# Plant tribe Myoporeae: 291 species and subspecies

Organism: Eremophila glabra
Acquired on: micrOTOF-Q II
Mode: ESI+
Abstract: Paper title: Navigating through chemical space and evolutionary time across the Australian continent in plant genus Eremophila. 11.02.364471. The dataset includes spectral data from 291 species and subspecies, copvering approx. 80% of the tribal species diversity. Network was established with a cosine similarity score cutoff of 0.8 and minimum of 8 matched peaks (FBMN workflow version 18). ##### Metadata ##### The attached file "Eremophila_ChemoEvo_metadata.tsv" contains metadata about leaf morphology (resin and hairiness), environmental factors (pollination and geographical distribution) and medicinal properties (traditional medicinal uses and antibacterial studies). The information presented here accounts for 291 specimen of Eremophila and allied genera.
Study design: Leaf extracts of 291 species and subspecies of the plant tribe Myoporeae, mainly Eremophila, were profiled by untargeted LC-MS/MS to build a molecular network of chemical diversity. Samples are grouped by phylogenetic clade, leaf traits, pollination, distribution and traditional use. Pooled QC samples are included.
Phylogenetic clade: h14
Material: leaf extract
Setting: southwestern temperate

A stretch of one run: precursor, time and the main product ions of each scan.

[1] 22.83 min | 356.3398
340.335 Th / 53
339.327 Th / 300
338.339 Th / 191
123.116 Th / 60
109.102 Th / 72
99.119 Th / 42
97.103 Th / 98
95.086 Th / 174
85.101 Th / 272
83.085 Th / 50
81.072 Th / 94
71.086 Th / 291
69.072 Th / 57
67.054 Th / 56
63.064 Th / 41
62.061 Th / 1000

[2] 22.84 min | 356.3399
340.326 Th / 56
339.328 Th / 261
338.339 Th / 250
123.115 Th / 51
113.130 Th / 42
109.101 Th / 50
99.117 Th / 79
97.104 Th / 81
95.086 Th / 232
85.101 Th / 289
83.085 Th / 99
81.070 Th / 126
71.086 Th / 264
69.073 Th / 58
62.060 Th / 1000

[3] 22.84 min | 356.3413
340.364 Th / 56
340.325 Th / 85
339.328 Th / 259
338.338 Th / 169
123.116 Th / 47
109.102 Th / 79
99.119 Th / 47
97.101 Th / 55
95.085 Th / 160
85.100 Th / 220
83.086 Th / 54
81.069 Th / 156
71.086 Th / 253
69.068 Th / 78
67.052 Th / 67
62.060 Th / 1000

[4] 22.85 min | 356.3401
340.336 Th / 48
339.326 Th / 231
338.345 Th / 156
123.115 Th / 80
113.132 Th / 44
111.120 Th / 61
109.101 Th / 154
99.117 Th / 79
97.102 Th / 81
95.086 Th / 171
85.101 Th / 205
83.085 Th / 68
81.071 Th / 105
71.084 Th / 278
69.070 Th / 60
67.054 Th / 78
63.065 Th / 58
62.061 Th / 1000

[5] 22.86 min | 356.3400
340.326 Th / 79
339.398 Th / 76
339.325 Th / 352
338.339 Th / 119
123.117 Th / 68
111.117 Th / 41
109.102 Th / 163
98.102 Th / 48
97.101 Th / 132
95.088 Th / 200
85.100 Th / 333
83.088 Th / 72
81.073 Th / 114
71.087 Th / 320
67.053 Th / 64
63.072 Th / 59
62.061 Th / 1000

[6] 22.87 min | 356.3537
356.350 Th / 79
341.321 Th / 59
340.335 Th / 86
339.322 Th / 276
338.344 Th / 221
123.114 Th / 55
111.116 Th / 94
109.098 Th / 55
99.117 Th / 71
95.086 Th / 107
85.102 Th / 285
81.070 Th / 157
71.086 Th / 313
69.069 Th / 55
67.054 Th / 55
63.063 Th / 45
62.061 Th / 1000

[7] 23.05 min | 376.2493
358.242 Th / 337
302.186 Th / 898
294.187 Th / 301
293.244 Th / 307
293.193 Th / 789
292.216 Th / 1000
209.134 Th / 349

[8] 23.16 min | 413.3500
135.117 Th / 85
118.055 Th / 100
117.054 Th / 1000
83.082 Th / 46
61.028 Th / 131

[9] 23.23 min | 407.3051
195.187 Th / 49
180.110 Th / 57
179.107 Th / 1000
162.098 Th / 105
161.098 Th / 269
137.149 Th / 49
135.117 Th / 126
133.106 Th / 172
121.062 Th / 115
107.087 Th / 90
93.071 Th / 79

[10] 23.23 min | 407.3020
181.133 Th / 44
180.107 Th / 127
179.108 Th / 1000
161.141 Th / 56
161.095 Th / 343
151.105 Th / 92
135.117 Th / 104
133.099 Th / 130
121.065 Th / 67
109.091 Th / 62
107.086 Th / 113
105.072 Th / 44
93.071 Th / 88

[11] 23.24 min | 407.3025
233.226 Th / 49
197.118 Th / 92
180.109 Th / 160
179.176 Th / 49
179.105 Th / 1000
161.100 Th / 161
135.115 Th / 140
134.107 Th / 49
133.101 Th / 300
123.046 Th / 47
121.065 Th / 154
108.091 Th / 74
107.085 Th / 169
95.044 Th / 56
93.069 Th / 71

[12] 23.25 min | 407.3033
180.112 Th / 151
179.107 Th / 1000
178.980 Th / 43
161.092 Th / 260
135.115 Th / 192
133.103 Th / 160
123.081 Th / 42
121.064 Th / 62
109.100 Th / 59
107.087 Th / 168
105.069 Th / 48
93.069 Th / 80

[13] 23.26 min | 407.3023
197.118 Th / 45
180.107 Th / 196
179.108 Th / 1000
161.099 Th / 173
135.171 Th / 57
135.116 Th / 95
133.105 Th / 62
121.063 Th / 124
107.085 Th / 206
105.067 Th / 73

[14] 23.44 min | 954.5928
954.590 Th / 73
615.485 Th / 102
614.495 Th / 556
613.483 Th / 1000
595.483 Th / 166
337.323 Th / 65
337.275 Th / 169
336.260 Th / 120
335.256 Th / 784
333.295 Th / 105
333.237 Th / 192
261.292 Th / 55
261.222 Th / 148
259.252 Th / 62
259.203 Th / 113
232.211 Th / 64
163.060 Th / 107
147.167 Th / 79
124.128 Th / 54

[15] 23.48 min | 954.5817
954.592 Th / 67
615.492 Th / 108
614.478 Th / 330
613.480 Th / 1000
595.482 Th / 124
337.272 Th / 150
336.259 Th / 196
335.260 Th / 633
333.250 Th / 58
261.218 Th / 133
259.205 Th / 56
239.171 Th / 43
163.061 Th / 145

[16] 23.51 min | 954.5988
954.611 Th / 72
615.481 Th / 141
614.597 Th / 77
614.482 Th / 368
613.479 Th / 1000
596.484 Th / 86
595.579 Th / 47
595.457 Th / 145
337.267 Th / 104
336.257 Th / 157
335.254 Th / 561
334.243 Th / 72
333.270 Th / 83
333.243 Th / 77
310.317 Th / 43
261.222 Th / 84
259.206 Th / 59
243.219 Th / 41
163.061 Th / 132
161.135 Th / 41
91.038 Th / 63

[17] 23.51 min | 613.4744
613.482 Th / 1000
596.483 Th / 38
595.474 Th / 178
577.432 Th / 48
543.393 Th / 43
531.397 Th / 76
521.436 Th / 37
517.372 Th / 38
488.402 Th / 37
475.316 Th / 51
413.457 Th / 45
409.758 Th / 38
375.303 Th / 63
338.270 Th / 58
337.271 Th / 114
336.256 Th / 40
335.254 Th / 150
333.237 Th / 74
285.244 Th / 44
283.284 Th / 48
263.258 Th / 39
261.287 Th / 44
261.216 Th / 72
259.212 Th / 78
257.232 Th / 50
255.190 Th / 36
241.199 Th / 39
173.129 Th / 37
159.115 Th / 37
147.117 Th / 81
109.100 Th / 77
95.087 Th / 55
67.053 Th / 41

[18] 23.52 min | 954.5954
887.140 Th / 50
867.151 Th / 49
615.485 Th / 114
614.484 Th / 485
613.478 Th / 1000
596.485 Th / 70
595.476 Th / 129
532.417 Th / 41
530.420 Th / 42
525.391 Th / 41
504.428 Th / 51
503.379 Th / 41
437.447 Th / 49
337.277 Th / 184
336.267 Th / 118
335.255 Th / 604
333.241 Th / 110
262.237 Th / 54
261.217 Th / 88
259.206 Th / 45
243.205 Th / 93
241.186 Th / 41
191.188 Th / 42
177.154 Th / 42
163.056 Th / 139
163.005 Th / 42

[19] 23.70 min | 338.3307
321.318 Th / 81
303.305 Th / 135
240.239 Th / 69
184.187 Th / 76
170.148 Th / 101
156.139 Th / 192
149.137 Th / 122
139.113 Th / 73
135.120 Th / 169
128.106 Th / 291
125.092 Th / 84
123.116 Th / 155
121.102 Th / 290
114.090 Th / 437
111.119 Th / 219
111.080 Th / 277
109.102 Th / 122
107.092 Th / 147
100.074 Th / 469
97.102 Th / 811
97.065 Th / 270
95.085 Th / 313
93.068 Th / 222
86.062 Th / 240
85.101 Th / 223
84.119 Th / 77
84.088 Th / 82
83.084 Th / 1000
82.071 Th / 77
81.067 Th / 298
79.053 Th / 132
72.082 Th / 105
71.086 Th / 273
71.047 Th / 72
69.071 Th / 440
67.060 Th / 107

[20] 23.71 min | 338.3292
321.313 Th / 89
303.305 Th / 113
296.337 Th / 81
167.142 Th / 85
163.145 Th / 71
156.133 Th / 84
153.125 Th / 110
149.132 Th / 198
143.132 Th / 80
142.122 Th / 141
135.118 Th / 376
128.107 Th / 213
125.097 Th / 173
121.105 Th / 136
114.088 Th / 177
112.119 Th / 114
111.116 Th / 246
111.082 Th / 215
109.104 Th / 237
107.086 Th / 197
100.078 Th / 224
97.102 Th / 719
97.064 Th / 302
95.085 Th / 537
93.071 Th / 127
86.060 Th / 147
85.102 Th / 212
84.089 Th / 74
83.085 Th / 1000
83.048 Th / 101
81.069 Th / 519
71.086 Th / 459
70.070 Th / 68
69.070 Th / 867
67.055 Th / 182
58.068 Th / 68

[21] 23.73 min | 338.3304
321.307 Th / 103
303.306 Th / 124
233.229 Th / 87
163.147 Th / 107
156.139 Th / 84
153.126 Th / 116
149.134 Th / 144
142.120 Th / 132
139.109 Th / 157
135.115 Th / 247
128.108 Th / 345
125.133 Th / 87
125.099 Th / 173
123.115 Th / 186
121.100 Th / 303
114.089 Th / 408
111.116 Th / 257
111.081 Th / 319
109.101 Th / 364
107.088 Th / 114
100.077 Th / 343
98.105 Th / 109
97.101 Th / 984
97.066 Th / 208
95.085 Th / 574
93.069 Th / 247
86.059 Th / 138
85.101 Th / 354
84.091 Th / 83
83.086 Th / 1000
82.071 Th / 89
81.071 Th / 428
72.044 Th / 100
71.084 Th / 520
69.070 Th / 626
67.054 Th / 274

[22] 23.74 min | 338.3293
321.317 Th / 72
303.308 Th / 124
181.158 Th / 79
170.154 Th / 92
163.147 Th / 149
156.136 Th / 120
149.132 Th / 216
139.112 Th / 175
135.117 Th / 291
128.107 Th / 303
125.131 Th / 153
125.097 Th / 214
123.117 Th / 117
121.101 Th / 248
115.095 Th / 101
114.092 Th / 604
111.116 Th / 425
111.080 Th / 263
109.100 Th / 451
107.084 Th / 182
100.075 Th / 382
99.078 Th / 94
98.101 Th / 128
97.101 Th / 966
97.065 Th / 232
95.085 Th / 343
93.070 Th / 181
86.060 Th / 174
85.101 Th / 341
84.086 Th / 102
83.087 Th / 1000
81.070 Th / 417
79.056 Th / 97
71.084 Th / 504
69.069 Th / 621
67.053 Th / 93

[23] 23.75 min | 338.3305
303.303 Th / 166
184.171 Th / 121
170.152 Th / 99
163.145 Th / 130
156.141 Th / 132
153.130 Th / 109
149.134 Th / 214
142.122 Th / 120
139.111 Th / 102
137.134 Th / 88
135.115 Th / 296
128.106 Th / 337
125.129 Th / 161
125.097 Th / 165
123.116 Th / 86
121.104 Th / 171
114.091 Th / 351
111.114 Th / 209
111.079 Th / 437
109.100 Th / 298
107.085 Th / 218
100.077 Th / 374
97.100 Th / 834
97.068 Th / 220
95.087 Th / 416
93.070 Th / 261
86.061 Th / 111
85.103 Th / 372
84.087 Th / 124
83.086 Th / 851
83.053 Th / 87
81.070 Th / 358
79.054 Th / 158
71.087 Th / 321
69.068 Th / 1000
67.052 Th / 109

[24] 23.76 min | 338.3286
198.185 Th / 78
177.159 Th / 75
156.137 Th / 150
153.129 Th / 107
149.131 Th / 278
142.123 Th / 92
139.114 Th / 88
137.132 Th / 83
135.117 Th / 339
128.108 Th / 196
125.128 Th / 157
125.094 Th / 260
123.119 Th / 80
121.102 Th / 247
114.092 Th / 405
111.118 Th / 462
111.079 Th / 300
109.102 Th / 321
107.086 Th / 165
100.075 Th / 332
98.105 Th / 127
97.101 Th / 855
97.066 Th / 260
95.085 Th / 257
93.071 Th / 148
86.097 Th / 114
86.060 Th / 101
85.101 Th / 310
83.085 Th / 1000
81.070 Th / 385
79.051 Th / 111
72.094 Th / 81
72.078 Th / 129
71.085 Th / 395
69.070 Th / 638
67.055 Th / 108

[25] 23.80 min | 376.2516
358.255 Th / 420
302.186 Th / 609
294.194 Th / 371
293.185 Th / 1000
292.198 Th / 574
275.197 Th / 497

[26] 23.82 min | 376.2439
302.186 Th / 1000
294.200 Th / 509
293.197 Th / 798
292.265 Th / 382
292.196 Th / 595
219.172 Th / 353
210.124 Th / 347
209.126 Th / 509

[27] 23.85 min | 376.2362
303.187 Th / 251
302.180 Th / 1000
293.217 Th / 342
293.181 Th / 723
292.200 Th / 403
262.168 Th / 216
209.153 Th / 255

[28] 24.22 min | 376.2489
302.181 Th / 1000
293.186 Th / 847
292.208 Th / 927
275.187 Th / 496
272.205 Th / 431
209.162 Th / 489
209.129 Th / 474

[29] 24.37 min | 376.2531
349.268 Th / 645
302.184 Th / 1000
293.187 Th / 827
292.206 Th / 711
275.173 Th / 504
209.129 Th / 686
201.164 Th / 463

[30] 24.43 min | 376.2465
302.247 Th / 300
302.186 Th / 953
293.195 Th / 1000
292.197 Th / 569
209.128 Th / 323
97.079 Th / 305

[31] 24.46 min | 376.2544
359.236 Th / 315
302.186 Th / 1000
293.189 Th / 513
292.197 Th / 289
218.125 Th / 385
210.122 Th / 262
209.124 Th / 449

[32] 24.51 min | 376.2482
303.197 Th / 265
302.192 Th / 1000
293.187 Th / 284
292.346 Th / 242
292.227 Th / 535
209.121 Th / 261

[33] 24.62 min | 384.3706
368.369 Th / 58
367.361 Th / 242
366.373 Th / 147
123.117 Th / 67
109.099 Th / 100
97.103 Th / 115
96.989 Th / 60
95.086 Th / 157
85.105 Th / 138
81.069 Th / 131
71.085 Th / 153
67.056 Th / 61
62.060 Th / 1000

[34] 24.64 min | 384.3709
368.364 Th / 71
367.369 Th / 155
366.370 Th / 181
111.117 Th / 73
109.101 Th / 74
99.121 Th / 51
97.100 Th / 63
95.083 Th / 86
85.100 Th / 156
83.084 Th / 78
81.070 Th / 79
71.088 Th / 71
62.060 Th / 1000

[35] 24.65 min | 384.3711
368.417 Th / 57
368.358 Th / 155
367.355 Th / 383
367.286 Th / 75
366.377 Th / 205
137.133 Th / 52
125.136 Th / 63
123.115 Th / 69
113.131 Th / 108
111.127 Th / 51
109.101 Th / 165
99.120 Th / 55
97.102 Th / 52
96.091 Th / 99
95.085 Th / 285
85.101 Th / 250
81.074 Th / 142
71.085 Th / 253
69.070 Th / 92
67.054 Th / 78
63.063 Th / 47
62.061 Th / 1000

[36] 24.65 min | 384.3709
368.375 Th / 60
367.357 Th / 267
366.379 Th / 153
137.128 Th / 57
125.127 Th / 47
123.120 Th / 42
109.102 Th / 52
97.101 Th / 74
95.085 Th / 93
86.103 Th / 61
85.103 Th / 212
81.070 Th / 74
72.087 Th / 53
71.085 Th / 400
62.061 Th / 1000

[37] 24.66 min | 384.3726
368.363 Th / 111
367.355 Th / 195
366.380 Th / 141
123.120 Th / 53
113.138 Th / 61
111.115 Th / 48
109.102 Th / 140
99.118 Th / 43
97.101 Th / 88
95.086 Th / 222
85.100 Th / 346
83.085 Th / 145
81.070 Th / 88
71.086 Th / 267
67.056 Th / 40
63.062 Th / 109
62.061 Th / 1000

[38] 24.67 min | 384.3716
384.377 Th / 93
368.362 Th / 83
367.358 Th / 301
366.378 Th / 142
137.128 Th / 49
123.119 Th / 62
111.116 Th / 57
109.100 Th / 103
99.131 Th / 54
95.086 Th / 205
85.103 Th / 185
83.082 Th / 40
81.072 Th / 48
71.086 Th / 256
69.068 Th / 51
63.059 Th / 47
62.060 Th / 1000

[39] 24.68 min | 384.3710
368.358 Th / 119
367.355 Th / 385
366.373 Th / 173
124.139 Th / 59
109.101 Th / 108
99.118 Th / 86
95.084 Th / 136
86.103 Th / 56
85.101 Th / 265
83.083 Th / 188
81.067 Th / 67
71.085 Th / 311
63.061 Th / 44
62.059 Th / 1000
57.070 Th / 52

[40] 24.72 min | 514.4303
479.414 Th / 124
313.290 Th / 48
311.290 Th / 42
294.289 Th / 81
293.286 Th / 216
276.331 Th / 47
275.270 Th / 83
237.198 Th / 50
227.187 Th / 46
188.135 Th / 117
187.132 Th / 1000
170.127 Th / 93
169.123 Th / 624
152.142 Th / 45
152.112 Th / 131
151.111 Th / 655
150.116 Th / 43
139.109 Th / 53
135.115 Th / 41
134.109 Th / 58
133.099 Th / 251
123.117 Th / 58
123.079 Th / 43
121.100 Th / 48
110.102 Th / 51
109.100 Th / 96
93.068 Th / 48
91.053 Th / 62
85.064 Th / 115
71.049 Th / 101
